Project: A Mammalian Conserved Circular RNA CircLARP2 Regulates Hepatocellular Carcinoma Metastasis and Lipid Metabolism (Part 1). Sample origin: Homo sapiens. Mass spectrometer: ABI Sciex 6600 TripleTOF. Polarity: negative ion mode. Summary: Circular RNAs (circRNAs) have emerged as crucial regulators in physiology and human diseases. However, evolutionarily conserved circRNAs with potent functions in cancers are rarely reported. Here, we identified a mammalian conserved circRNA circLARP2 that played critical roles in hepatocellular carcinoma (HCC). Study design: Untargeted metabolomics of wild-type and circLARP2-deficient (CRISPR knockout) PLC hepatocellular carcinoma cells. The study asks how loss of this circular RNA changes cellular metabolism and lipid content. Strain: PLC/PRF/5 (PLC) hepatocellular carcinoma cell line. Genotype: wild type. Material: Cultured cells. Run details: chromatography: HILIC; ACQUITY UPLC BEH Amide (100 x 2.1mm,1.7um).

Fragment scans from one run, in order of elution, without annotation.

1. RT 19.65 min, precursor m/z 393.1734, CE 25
78.9455 69
82.0520 66
88.9918 66
104.9533 170
119.9477 79
121.9432 90
143.1495 78
188.8946 79
189.0076 101
217.8733 83
266.9805 83
325.1857 999

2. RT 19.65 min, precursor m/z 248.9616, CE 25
112.9850 999

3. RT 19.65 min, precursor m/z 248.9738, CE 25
112.9850 999
248.9741 632

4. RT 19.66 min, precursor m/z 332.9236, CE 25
94.9244 41
96.9919 32
112.9850 999
146.9826 37
180.9732 67
220.0398 30
245.2635 37
265.1484 258

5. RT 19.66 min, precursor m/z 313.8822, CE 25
82.0409 48
92.9274 128
112.9856 47
119.9464 999
129.9756 73
142.0168 68
163.1562 48
201.9937 70
217.0405 107

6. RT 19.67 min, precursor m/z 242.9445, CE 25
122.8935 56
146.9608 262
174.9559 999
215.2483 31

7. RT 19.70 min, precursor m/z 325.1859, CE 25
92.9269 7
102.9559 9
104.9532 33
112.9845 9
121.9432 14
125.8930 6
144.9031 10
182.9716 6
189.0088 17
265.1481 13
286.7901 7
325.1856 999

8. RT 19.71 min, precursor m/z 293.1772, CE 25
79.1032 45
89.0236 493
92.9274 86
112.9857 61
143.9550 45
156.8951 104
157.0114 503
166.9226 46
190.9026 55
214.0469 93
214.0687 97
220.1472 183
221.1554 658
236.1060 999
272.1832 49
293.1790 683

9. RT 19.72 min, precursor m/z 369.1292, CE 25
83.1047 104
92.9273 133
96.9214 154
164.9271 863
174.9558 285
188.9427 254
217.8685 127
232.9132 103
232.9362 122
311.1701 999
369.1310 189

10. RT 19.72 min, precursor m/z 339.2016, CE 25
76.9971 9
77.0018 9
92.9264 11
102.9559 13
110.1334 8
112.9851 13
119.9459 20
158.1521 9
159.9473 12
203.9364 18
215.2209 24
216.0291 9
339.2010 999

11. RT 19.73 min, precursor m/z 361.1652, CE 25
89.0239 302
94.9244 93
112.9850 191
119.1570 91
157.0117 999
221.1564 555
236.1062 831
293.1779 730
344.3378 97
359.3300 96
361.1668 141

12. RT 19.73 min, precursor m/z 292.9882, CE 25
89.0236 518
92.9273 146
112.9858 64
156.8948 107
157.0116 601
184.8361 71
208.0647 70
220.1473 191
221.1553 847
236.1060 999

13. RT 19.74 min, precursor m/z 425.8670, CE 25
75.0490 407
102.9559 484
177.9118 626
214.1170 448
214.1375 999
221.9032 676

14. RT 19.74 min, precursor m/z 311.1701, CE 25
92.9271 25
102.9561 11
146.9606 17
174.9560 254
311.1699 999

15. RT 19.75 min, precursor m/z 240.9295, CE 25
94.9363 30
104.9531 999
112.9849 99

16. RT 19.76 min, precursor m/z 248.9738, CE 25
112.9849 999
248.9740 584

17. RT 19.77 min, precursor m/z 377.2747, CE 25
94.0366 78
102.9567 107
104.9532 999
112.9848 329
172.9412 125
240.9289 121
273.8339 90
365.2375 85

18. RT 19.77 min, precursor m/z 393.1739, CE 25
102.8500 77
102.9559 115
104.9536 142
121.9439 85
189.0087 89
325.1858 999

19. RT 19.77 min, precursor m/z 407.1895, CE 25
92.9269 131
102.9564 195
119.9460 130
143.8716 107
202.9041 120
217.8800 123
245.9771 110
331.9358 120
339.2003 999

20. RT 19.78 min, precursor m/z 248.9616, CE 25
112.9850 999

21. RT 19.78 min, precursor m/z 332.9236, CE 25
75.0066 35
112.9850 999
145.0081 36
160.1696 41
180.9733 104
215.2618 58
265.1484 236

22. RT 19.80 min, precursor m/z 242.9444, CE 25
122.8933 70
146.9608 234
174.9559 999

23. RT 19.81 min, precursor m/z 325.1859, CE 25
90.8620 6
95.9040 6
102.9560 9
104.8853 6
104.9533 33
112.9850 10
119.9461 10
121.9432 20
144.9036 14
170.0992 8
189.0076 19
265.1494 15
325.1856 999

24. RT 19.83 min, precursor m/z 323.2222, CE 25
102.9561 999
104.9535 243
112.9851 207
119.9463 600
129.9755 171
132.1658 65
183.0358 59
186.9398 54
213.9795 147
254.9250 98
255.2340 608
265.1488 350
323.2223 190

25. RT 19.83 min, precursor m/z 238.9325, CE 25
102.9561 999
112.9849 81

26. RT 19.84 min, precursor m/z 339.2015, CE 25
92.9272 17
102.9557 14
112.9848 17
119.9463 22
126.9048 14
159.9461 14
203.9374 23
217.0908 9
232.1523 8
266.3224 10
312.7311 10
339.2012 999

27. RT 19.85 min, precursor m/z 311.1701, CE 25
92.9273 26
146.9613 30
174.9559 260
311.1699 999

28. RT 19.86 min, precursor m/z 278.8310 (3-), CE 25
75.1953 220
85.2169 213
92.9271 942
94.9243 999
102.9564 433
142.9954 532
152.8831 308
204.9395 211
210.8424 344
214.1276 459
214.1477 247
229.8397 261
234.7406 240
301.9052 355
560.5024 227

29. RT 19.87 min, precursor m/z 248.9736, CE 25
112.9849 999
248.9740 619

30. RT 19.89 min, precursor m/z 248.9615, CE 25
112.9849 999

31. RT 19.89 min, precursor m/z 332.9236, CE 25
79.9761 33
112.9849 999
121.9436 38
146.9653 36
158.9739 38
180.9732 91
215.1911 72
265.1489 227
301.9049 40

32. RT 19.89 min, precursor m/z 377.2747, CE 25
104.9532 999
112.9856 209
132.0310 76
152.8212 77
157.0128 101
172.9417 82
218.2193 87
240.9295 169
338.2771 103

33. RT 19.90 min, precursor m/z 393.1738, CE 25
87.9717 60
92.9274 82
102.9561 95
104.9531 219
120.8431 68
189.0089 128
325.1856 999
332.2744 73

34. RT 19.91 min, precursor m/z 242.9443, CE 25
122.8936 70
146.9608 231
174.9559 999
216.1066 32

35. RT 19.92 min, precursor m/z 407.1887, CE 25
92.9273 178
102.9560 205
112.9850 107
119.9466 202
155.9684 123
339.2018 999
352.6526 120

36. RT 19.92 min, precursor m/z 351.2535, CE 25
98.9558 138
102.9561 302
126.0448 130
146.9659 494
146.9819 794
157.0118 197
213.1058 171
221.1547 242
236.1062 497
241.8349 141
283.2656 999
293.1765 280
307.0236 138
333.0012 230
351.2526 412

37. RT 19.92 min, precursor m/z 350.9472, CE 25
91.0234 160
92.9267 194
102.9561 202
112.9849 146
146.9060 158
146.9657 551
146.9828 950
157.0115 288
208.9696 131
221.1554 231
236.1062 459
278.2587 145
283.2663 999
293.1785 316
332.1768 151
333.0021 235

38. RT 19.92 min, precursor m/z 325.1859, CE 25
92.9267 6
104.9534 35
112.9847 8
119.9460 15
121.9429 21
144.9041 8
189.0077 18
325.1855 999

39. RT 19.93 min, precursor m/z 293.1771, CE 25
89.0236 534
92.9273 81
114.1350 51
119.9463 67
156.8954 77
157.0116 570
220.1475 194
221.1550 767
236.1060 999
260.8429 53
293.1792 749

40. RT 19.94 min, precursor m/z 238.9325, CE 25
102.9561 999
112.9850 87

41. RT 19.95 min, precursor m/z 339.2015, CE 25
92.9272 13
102.9567 9
104.9530 14
119.9461 22
265.3307 9
292.8929 10
339.2012 999

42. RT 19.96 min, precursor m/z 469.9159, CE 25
129.9751 999
197.9621 239
205.1614 149
209.0633 112
291.2156 131
334.3018 129

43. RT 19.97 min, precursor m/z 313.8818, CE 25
92.9273 91
119.9464 999
144.1293 59
201.9947 86
207.9509 66
217.0556 82

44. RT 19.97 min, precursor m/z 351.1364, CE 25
102.9559 304
110.9345 112
146.9666 541
146.9822 999
157.0114 199
217.8887 150
221.1552 307
236.1058 422
259.8459 101
266.1491 109
278.7328 110
283.2656 569
293.1796 299
307.0257 161
333.0016 154
351.1370 480

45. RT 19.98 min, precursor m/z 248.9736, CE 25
112.9849 999
248.9740 586

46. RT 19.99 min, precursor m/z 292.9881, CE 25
89.0236 531
92.9273 106
156.8956 106
157.0117 561
166.9241 63
220.1478 232
221.1554 832
236.1060 999
248.1813 71

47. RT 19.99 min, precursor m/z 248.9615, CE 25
112.9849 999

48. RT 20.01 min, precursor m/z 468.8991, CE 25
79.8277 108
84.4906 111
112.9850 999
248.9609 241

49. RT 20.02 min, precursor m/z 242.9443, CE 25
92.9271 37
122.8933 97
146.9606 240
174.9559 999

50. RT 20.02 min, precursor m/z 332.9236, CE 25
112.9850 999
126.1634 31
129.0554 44
180.9732 80
215.1845 32
215.2056 73
257.9407 31
265.1491 174
301.9055 37

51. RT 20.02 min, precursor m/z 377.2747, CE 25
102.9556 83
104.9531 999
112.9853 191
172.9417 103
227.8396 76
240.9298 158
